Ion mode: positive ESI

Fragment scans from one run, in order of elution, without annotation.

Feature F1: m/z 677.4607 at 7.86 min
above 60% of base peak: 677.4606
below 5%: 674.5134

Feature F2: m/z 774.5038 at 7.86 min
above 60% of base peak: 774.5012
5-25%: 772.0244,772.5259
below 5%: 89.0605,133.0868,177.1122,243.1510,265.1695,333.1893,377.2127,459.3173,460.3405,763.5046,764.0098

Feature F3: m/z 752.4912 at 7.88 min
above 60% of base peak: 752.4896
5-25%: 750.0088,750.5133
below 5%: 89.0600,133.0866,166.0889,177.1101,199.1283,221.1368,741.4952,741.9929,742.4883,748.5270,749.5178

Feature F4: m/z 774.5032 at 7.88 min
above 60% of base peak: 774.5028
5-25%: 772.0289,772.5244
below 5%: 87.0431,89.0601,133.0868,144.0767,177.1140,188.1027,232.1285,243.1465,741.4977,764.0187,764.5091

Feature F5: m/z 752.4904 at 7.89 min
above 60% of base peak: 752.4898
5-25%: 750.0100,750.5160
below 5%: 89.0586,133.0829,177.1111,719.5018,741.4996,741.9875,742.5107,748.5307,749.4589,749.5361,750.1036

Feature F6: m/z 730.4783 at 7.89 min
above 60% of base peak: 730.4760
5-25%: 727.9986,728.5001
below 5%: 89.0606,133.0873,155.0970,166.0897,177.1106,199.1238,221.1394,377.2102,719.4944,719.9774,727.4630

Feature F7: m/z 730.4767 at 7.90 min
above 60% of base peak: 730.4763
5-25%: 727.9990,728.5009
below 5%: 89.0592,133.0854,166.0913,177.1111,199.1300,221.1387,243.1511,697.9840,719.4834,719.9860,720.4800

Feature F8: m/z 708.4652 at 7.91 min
above 60% of base peak: 708.4638
5-25%: 705.9861,706.4880
below 5%: 89.0583,133.0872,155.1014,177.1122,217.1044,221.1326,243.1506,697.4738,697.9680,698.4718,705.4635

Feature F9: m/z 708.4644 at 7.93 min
above 60% of base peak: 708.4641
5-25%: 705.9871,706.4875
below 5%: 89.0581,133.0845,177.1116,221.1393,358.2719,675.9529,697.4771,697.9719,698.4681,705.4499,705.5107

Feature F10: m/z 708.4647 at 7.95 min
above 60% of base peak: 708.4632
5-25%: 705.9848,706.4873
below 5%: 89.0595,133.0854,155.0982,177.1112,221.1382,232.1286,358.2729,697.4762,697.9780,698.4814,705.4644

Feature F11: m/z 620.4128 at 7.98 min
above 60% of base peak: 620.4105
5-25%: 245.9376,331.9534,540.0043,617.9310,618.4356
below 5%: 133.0853,177.1126,287.9465,393.9692,455.9848,475.9933,477.9897,558.0103

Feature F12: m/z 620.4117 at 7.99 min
above 60% of base peak: 620.4104
5-25%: 540.0056,617.9326,618.4341
below 5%: 89.0590,133.0848,177.1122,245.9370,331.9519,393.9708,455.9877,477.9905,558.0182,609.4216

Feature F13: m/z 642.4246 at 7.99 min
above 60% of base peak: 642.4239
5-25%: 639.9470
below 5%: 89.0610,133.0847,177.1149,188.1027,199.1233,221.1372,232.1261,254.1420,631.4324,631.9327,632.4363,640.4487

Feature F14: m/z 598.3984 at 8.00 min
above 60% of base peak: 598.3981
below 5%: 89.0584,133.0850,177.1148,199.1250,221.1370,232.1303,276.1542,461.2677,587.4056,587.9093,588.4137,595.9205,596.4247

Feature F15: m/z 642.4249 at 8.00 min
above 60% of base peak: 642.4240
5-25%: 639.9463,640.4487
below 5%: 89.0591,133.0845,144.0778,177.1128,210.1161,221.1380,254.1427,276.1547,609.4169,631.4274,631.9327

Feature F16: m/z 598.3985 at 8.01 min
above 60% of base peak: 598.3982
5-25%: 595.9205
below 5%: 89.0591,133.0854,177.1128,210.1161,221.1390,254.1436,461.2671,461.7660,587.4053,587.9103,588.4131,596.4224

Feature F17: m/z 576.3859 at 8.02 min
above 60% of base peak: 576.3853
below 5%: 89.0595,133.0854,155.0980,177.1109,199.1253,221.1382,243.1540,439.2517,565.3953,565.8969,566.3975,573.9127,574.4090

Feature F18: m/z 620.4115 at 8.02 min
above 60% of base peak: 620.4112
5-25%: 540.0054,617.9319
below 5%: 243.9409,245.9355,247.9337,289.9419,393.9701,413.9756,455.9866,475.9879,477.9900,558.0155,618.4357

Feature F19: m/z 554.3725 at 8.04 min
above 60% of base peak: 554.3713
below 5%: 89.0587,133.0872,175.0975,177.1126,199.1258,210.1143,265.1614,417.2360,543.3835,543.8849,551.3823,551.8915,552.3946

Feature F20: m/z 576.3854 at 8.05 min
above 60% of base peak: 576.3840
below 5%: 89.0587,133.0865,155.1010,177.1124,210.1170,221.1363,232.1309,439.2540,439.7567,565.3940,565.8977,573.9076,574.4063

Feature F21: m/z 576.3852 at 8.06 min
above 60% of base peak: 576.3838
below 5%: 89.0595,133.0851,166.0871,177.1156,188.1020,210.1131,232.1301,336.2541,565.3914,565.8972,566.3979,573.9117,574.4146

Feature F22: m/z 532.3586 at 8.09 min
above 60% of base peak: 532.3587
below 5%: 89.0591,102.0669,117.0882,133.0847,144.0769,155.1008,166.0911,177.1123,232.1288,395.2211,395.7277,521.3687,521.8711

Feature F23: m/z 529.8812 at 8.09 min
above 60% of base peak: 521.3675,527.3381,527.8369
25-60%: 89.0589,117.0895,133.0870,188.1024,232.1292
5-25%: 144.0780,199.1263,210.1169,221.1357,395.2354,521.8669

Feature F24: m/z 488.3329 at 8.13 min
above 60% of base peak: 488.3314
below 5%: 85.1020,89.0609,102.0683,133.0837,155.0983,177.1115,188.0997,221.1390,232.1406,351.2010,477.3500,481.2654,482.2650

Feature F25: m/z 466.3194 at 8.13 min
above 60% of base peak: 466.3185
5-25%: 133.0851,463.3563,464.3610
below 5%: 111.0705,144.0755,165.1254,177.1141,199.1368,350.2183,382.0282,419.1954,455.3274,455.8371

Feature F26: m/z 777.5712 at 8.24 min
above 60% of base peak: 777.5703
below 5%: 184.0712,773.6240,774.5082,775.5474

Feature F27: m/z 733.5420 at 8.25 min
above 60% of base peak: 733.5433
below 5%: 731.4644

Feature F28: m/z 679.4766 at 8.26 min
above 60% of base peak: 679.4763
below 5%: 133.0868,145.1232,147.1158,187.1439,215.0855,227.1427,323.2010,371.2393,467.3767,667.5234,676.4506,676.5291,677.4670

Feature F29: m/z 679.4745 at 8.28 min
above 60% of base peak: 679.4763
below 5%: 133.0878,222.1393,232.0936,243.1295,282.2869,314.0793,360.3286,361.2325,415.2738,497.9768,631.4131,667.5510,677.4689

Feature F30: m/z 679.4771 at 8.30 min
above 60% of base peak: 679.4742
below 5%: 125.1031,149.1044,158.0906,209.0877,225.1712,243.1133,252.2121,279.0775,425.4035,548.2955,667.5377,676.5278,677.4393

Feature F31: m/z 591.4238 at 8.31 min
above 60% of base peak: 591.4239
below 5%: 155.0690,160.1185,171.0556,173.0805,310.3161,377.3105,405.3053,423.3565,476.4003,537.3682,571.3904,589.4147,589.4717

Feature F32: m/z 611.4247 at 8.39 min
above 60% of base peak: 611.4240
5-25%: 608.4383,609.4512
below 5%: 197.0785,243.1214,355.0683,357.2001,423.3635,456.3201,466.3919,572.3191,590.4194,608.9473,609.2573

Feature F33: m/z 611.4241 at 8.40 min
above 60% of base peak: 611.4222
below 5%: 117.0933,137.1064,173.1469,183.1355,185.1340,243.1737,279.2372,411.0001,423.3868,424.3773,558.9565,608.3993,609.4397

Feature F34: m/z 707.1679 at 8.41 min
above 60% of base peak: 707.1710
5-25%: 91.0563,223.0646,225.0470,286.0172,300.0592,301.0562,358.0668,371.1035,373.1061,448.1197,703.4721,704.4929,705.5010

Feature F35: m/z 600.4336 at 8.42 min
above 60% of base peak: 214.1553
25-60%: 81.0298,115.1111,173.1508,185.1343,423.3674
5-25%: 101.0980,116.1158,117.0903,233.1747,289.2362,371.2372,597.4360,598.4632

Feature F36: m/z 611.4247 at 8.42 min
above 60% of base peak: 611.4243
5-25%: 423.3613
below 5%: 173.1501,243.1780,272.1923,295.2305,301.2160,371.2531,424.3646,425.3734,576.8844,590.4456,608.4067,609.4573

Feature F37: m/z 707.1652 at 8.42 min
above 60% of base peak: 707.1675
5-25%: 134.0910,223.0724,225.0387,283.0592,299.0813,356.0878,359.0264,361.0301,371.1002,686.4961,703.5105,704.4797,704.9393

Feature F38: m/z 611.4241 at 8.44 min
above 60% of base peak: 611.4247
5-25%: 423.3616
below 5%: 160.1172,173.1584,214.1540,243.1790,301.2180,421.3375,424.3606,552.3440,594.4665,602.4053,609.3749,609.4480

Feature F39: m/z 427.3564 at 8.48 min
above 60% of base peak: 427.3533
5-25%: 109.0992,123.1135,125.0486,133.1022,173.0806,195.1388,205.1950,217.1988,245.2253,409.3702,411.3558,425.2856,425.3731

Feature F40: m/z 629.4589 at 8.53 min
above 60% of base peak: 81.0703,231.2046,629.4582
25-60%: 173.1234,206.1481,214.1640,225.1104,298.0762,302.2151,306.1113,328.2740,464.3594,626.4201,627.4674

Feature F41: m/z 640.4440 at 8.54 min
above 60% of base peak: 640.4439
5-25%: 214.1549,251.1419,284.8072,467.3525,522.3961,637.9641
below 5%: 109.1009,272.2001,283.2729,312.3148,405.2465,551.2308,637.4493

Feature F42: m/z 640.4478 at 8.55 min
above 60% of base peak: 640.4458
5-25%: 184.0750,637.4413,638.4694
below 5%: 85.0970,111.0769,115.1115,143.0865,289.2617,301.2227,410.8260,441.3155,469.2321,637.3869

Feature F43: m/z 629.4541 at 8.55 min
above 60% of base peak: 173.1517,214.1572,629.4630
25-60%: 81.0322,115.1103,185.1340,190.9032,231.1955,272.1972,289.2316,301.2200,429.2842
5-25%: 101.0977,626.4780

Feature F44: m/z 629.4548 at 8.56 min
above 60% of base peak: 117.0897,185.1358,214.1581,272.1981
25-60%: 81.0312,115.1111,173.1555,175.1302,211.0943,231.1966,233.1728,289.2345,487.3180
5-25%: 243.1752

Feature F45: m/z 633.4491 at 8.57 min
above 60% of base peak: 633.4523
5-25%: 81.0277,99.0846,115.1088,169.1257,173.1518,174.1564,175.1295,177.1013,211.0943,214.1556,243.1753,463.3696,631.4114

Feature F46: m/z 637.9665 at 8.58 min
above 60% of base peak: 115.1134,211.0968,637.9715
25-60%: 95.0849,117.0860,185.1314,209.0711,214.1575,301.2198,445.3110,446.3749,601.4173,634.6088,635.4419

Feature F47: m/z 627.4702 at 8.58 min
above 60% of base peak: 624.0356
25-60%: 173.1552
5-25%: 81.0281,115.1107,117.0941,185.1376,214.1552,272.1964,301.2192,311.2182,371.2496,429.2763,625.0335,627.4635

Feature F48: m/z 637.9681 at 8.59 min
above 60% of base peak: 173.1524,214.1533,634.4471,635.4227,635.4709,637.9646
25-60%: 135.1187,203.1870,217.1791,231.1979,243.1758,272.1951,445.2597,636.4293

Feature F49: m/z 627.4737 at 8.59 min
above 60% of base peak: 624.0338
25-60%: 81.0295,214.1562
5-25%: 115.1107,117.0929,173.1515,175.1291,185.1346,231.1906,243.1757,255.1607,301.2171,445.3116,625.0430

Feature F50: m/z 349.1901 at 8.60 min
above 60% of base peak: 151.1009
25-60%: 169.1234,243.8441,333.2003

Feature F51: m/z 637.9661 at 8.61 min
above 60% of base peak: 243.1785,635.4168,637.9655
25-60%: 82.0305,85.0664,115.1094,185.1327,272.2013,272.7051,310.2334,417.3083,634.4568,635.3589,635.4895

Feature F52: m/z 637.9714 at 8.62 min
above 60% of base peak: 243.1817,637.9714
25-60%: 115.1134,173.1510,185.1337,211.1001,341.3413,573.4023,619.3984,629.4493,634.3799,634.4578,635.4052,635.4781

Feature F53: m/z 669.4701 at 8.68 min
above 60% of base peak: 130.0470,133.0639,192.1411,246.8419,264.2586,272.1923,389.3271,499.0291,568.4283,617.5461,666.0786,666.4039,666.9615,667.2405

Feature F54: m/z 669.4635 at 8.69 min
above 60% of base peak: 669.4685
5-25%: 155.0101,243.1607,251.1677,264.2645,307.2234,359.3224,453.2468,499.4006,638.4277,666.4699,666.5602
below 5%: 115.1030,523.3763

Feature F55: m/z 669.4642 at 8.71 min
above 60% of base peak: 669.4648
5-25%: 666.9871
below 5%: 81.0309,207.1199,214.1686,285.8143,301.2200,329.1635,359.2787,649.6215,666.4555,666.5040,667.4284,667.4993

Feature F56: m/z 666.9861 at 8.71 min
above 60% of base peak: 214.1571,272.1965,665.4391
25-60%: 184.0694,221.1078,264.2782,291.1906,353.9606,384.2414,393.7412,662.4814,663.4357,663.5496,664.4280

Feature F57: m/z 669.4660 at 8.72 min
above 60% of base peak: 669.4664
5-25%: 667.4705
below 5%: 147.0500,157.1001,173.1512,175.1635,214.1559,219.0493,243.1756,272.1917,334.8553,485.3031,595.3798,666.9911

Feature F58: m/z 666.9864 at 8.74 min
above 60% of base peak: 115.1119,175.1290,185.1347,187.1483,223.1331,301.2180,301.7416
25-60%: 137.1324,173.1512,284.8078,325.0142,375.9100,659.0155,664.4434

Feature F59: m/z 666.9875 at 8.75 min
above 60% of base peak: 214.1629,330.7326,664.4364,666.9910
25-60%: 108.0889,217.0831,272.1944,282.8192,292.1854,429.3137,621.4243,658.4880,663.5436,665.4542

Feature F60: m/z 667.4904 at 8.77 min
above 60% of base peak: 173.1534,214.1534
25-60%: 115.1091,264.2693,272.1992,284.8177,330.9944,406.1749,425.3694,499.2903,631.5635,658.9792,664.4567,665.4710

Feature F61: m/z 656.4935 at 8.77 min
above 60% of base peak: 185.1344,214.1558
25-60%: 81.0292,115.1102,117.0896,173.1522,371.2375
5-25%: 116.1147,243.1827,272.1989,301.2083,429.2920,487.3183,654.4540

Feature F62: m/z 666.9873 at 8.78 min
above 60% of base peak: 243.1744
25-60%: 159.1387,173.1515,179.0757,214.1665,247.1635,249.2072,272.7084,284.8119,317.0430,452.7408,663.4528,665.4311,666.9835

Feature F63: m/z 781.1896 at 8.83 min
above 60% of base peak: 781.1873
5-25%: 286.0196,297.0796,300.0660,301.0713,357.0687,371.0896,372.0937,374.1100,429.0789,447.1126,514.4240,777.5619,779.5835

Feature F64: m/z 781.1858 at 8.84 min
above 60% of base peak: 781.1865
5-25%: 223.0656,297.0796,355.0684,357.0644,371.1028,372.1048,373.0977,446.1120,447.1173
below 5%: 299.0856,359.0297,374.1062,779.2336

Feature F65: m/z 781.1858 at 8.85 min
above 60% of base peak: 781.1900
5-25%: 356.0732,371.0996,372.1069,373.1012
below 5%: 167.0554,177.1647,223.0647,285.0204,299.0592,430.0886,446.1377,447.1301,699.4809

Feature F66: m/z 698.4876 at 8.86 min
above 60% of base peak: 698.4847
5-25%: 115.1128,133.0917,175.1140,190.9071,289.2154,446.1556,485.3318,489.3405,670.3975,695.4569,696.0179,696.4521,696.5175

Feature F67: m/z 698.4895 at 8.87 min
above 60% of base peak: 698.4869
below 5%: 139.0742,139.1068,214.1529,215.0794,231.1942,356.8123,359.8219,408.3816,426.3313,680.5926,687.4678,696.0258,696.4363

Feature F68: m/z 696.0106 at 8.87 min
above 60% of base peak: 190.9010
25-60%: 243.1792,301.2079,527.3004,693.4357
5-25%: 132.0069,270.2447,282.2429,341.1612,357.1700,468.3283,482.2291,583.3904,693.5323

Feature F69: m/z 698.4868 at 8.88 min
above 60% of base peak: 698.4832
5-25%: 696.0067
below 5%: 173.1576,190.9007,191.8989,205.1250,258.8949,272.1961,301.2331,311.2157,389.2749,460.3195,695.4023,696.5215

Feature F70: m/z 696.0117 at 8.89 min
above 60% of base peak: 96.0626,173.1550,175.1405,191.8856,193.9507,200.1139,217.1941,233.1918,247.8293,279.1528,323.0772,345.1635,692.7746,693.7620

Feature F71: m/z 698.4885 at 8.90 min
above 60% of base peak: 698.4889
5-25%: 696.0021,696.5121
below 5%: 137.1078,159.1389,185.1366,190.8997,208.9070,209.1370,310.3043,351.0024,586.5795,695.4313,696.7471

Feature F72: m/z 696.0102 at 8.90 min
above 60% of base peak: 696.0118
25-60%: 81.0300,139.0701,173.1509,190.9031,214.1520,243.1434,243.1743,313.1591,342.1880,692.4715,692.7705,694.1477,694.4611

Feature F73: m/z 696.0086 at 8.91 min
above 60% of base peak: 190.9018
25-60%: 173.1558,185.1368,259.2100,286.1822,329.2125,331.2348,537.2489,692.8018,696.0154
5-25%: 233.1703,434.8147,482.2451,694.4535

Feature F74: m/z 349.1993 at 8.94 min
above 60% of base peak: 235.9023,347.1565
25-60%: 127.1513,141.1637,237.1077,333.2074,347.0361,347.2330,347.3380

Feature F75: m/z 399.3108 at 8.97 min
above 60% of base peak: 399.3094
5-25%: 117.9602,125.1383,138.0250,144.9679,162.1374,163.9154,193.9930,232.9925,243.9429,329.9373,352.3595,355.9540,397.1977

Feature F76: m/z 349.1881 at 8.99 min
above 60% of base peak: 349.1842
5-25%: 212.1633,241.1239,347.1786
below 5%: 200.1147,247.1319,331.1864,333.2860

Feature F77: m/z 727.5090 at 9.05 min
above 60% of base peak: 727.5125
5-25%: 685.4320,725.0469
below 5%: 134.1052,185.1335,195.0996,248.1624,330.2254,685.9880,698.6447,723.6776,724.4966,724.9929,725.5251

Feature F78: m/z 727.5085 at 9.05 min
above 60% of base peak: 727.5093
5-25%: 725.0269,725.5285
below 5%: 90.9758,117.0912,149.0512,243.1563,289.1569,388.0354,687.4555,706.1548,723.7162,725.1738,725.4352

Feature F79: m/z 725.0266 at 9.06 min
above 60% of base peak: 108.0861,137.1056,190.8997,423.3632,685.4290,723.5246,725.0347
25-60%: 233.1154,345.2779,386.1478,434.2397,439.2000,658.6039,659.6371

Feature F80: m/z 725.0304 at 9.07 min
above 60% of base peak: 721.4772,725.0283
25-60%: 173.1471,193.0863,214.1458,272.1971,281.1993,410.3524,563.4188,663.4691,716.5093,721.9695,722.7133,723.4836

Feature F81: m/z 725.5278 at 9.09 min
above 60% of base peak: 87.0430,173.1564,190.9009,243.1793,607.4042,723.4925
25-60%: 185.1298,208.9125,297.2659,301.2161,305.1436,317.8305,359.7629,466.2913

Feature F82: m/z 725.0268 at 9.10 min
above 60% of base peak: 233.1757,725.0272
25-60%: 199.1463,272.6978,352.8034,368.7704,403.7814,413.7792,490.9416,561.3708,601.4477,716.5276,721.5369,722.1392

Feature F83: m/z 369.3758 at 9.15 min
above 60% of base peak: 324.3275,369.3778
5-25%: 210.9561,326.3400,349.1957,367.1714,367.1970,367.3405

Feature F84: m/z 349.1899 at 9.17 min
above 60% of base peak: 89.0592,101.0637,303.8407,331.1318,347.1647
25-60%: 175.9839,232.8891,291.1183,300.2737,331.0772

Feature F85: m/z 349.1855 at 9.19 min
above 60% of base peak: 349.1843
5-25%: 347.1674
below 5%: 232.1011,242.9300,265.1373,291.1811,310.3499,347.3094

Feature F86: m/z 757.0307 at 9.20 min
above 60% of base peak: 757.0289
5-25%: 177.0892,206.1345,254.1777,262.1850,267.2740,349.7997,351.2086,397.3458,493.3239,512.8348,728.4857,753.0261,753.6248

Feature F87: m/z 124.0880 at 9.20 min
above 60% of base peak: 124.0869
below 5%: 83.0606,115.9649

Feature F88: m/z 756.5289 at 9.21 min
above 60% of base peak: 756.5269
5-25%: 175.1257,186.1174,200.1082,272.1943,417.7933,753.5688
below 5%: 118.0936,185.0387,213.1036,276.8934,339.2344,541.7614,647.1926

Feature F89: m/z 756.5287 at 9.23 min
above 60% of base peak: 756.5270
5-25%: 115.1128,297.7052,533.0367,753.2526,753.5106,753.7696,754.0457,754.5557
below 5%: 108.0844,111.0388,117.0883,137.1065,423.3360

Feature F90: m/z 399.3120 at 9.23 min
above 60% of base peak: 399.3079
5-25%: 121.1015,125.9430,133.9760,145.0959,148.9624,189.9281,203.0516,221.2412,237.1618,284.8265,368.3464,386.9981,397.4116

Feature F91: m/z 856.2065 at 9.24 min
above 60% of base peak: 856.2047
5-25%: 133.9753,224.0542,225.0587,286.0079,299.0628,357.0676,360.0521,432.0973,447.1255,505.1098,695.4550,817.2150,854.2682
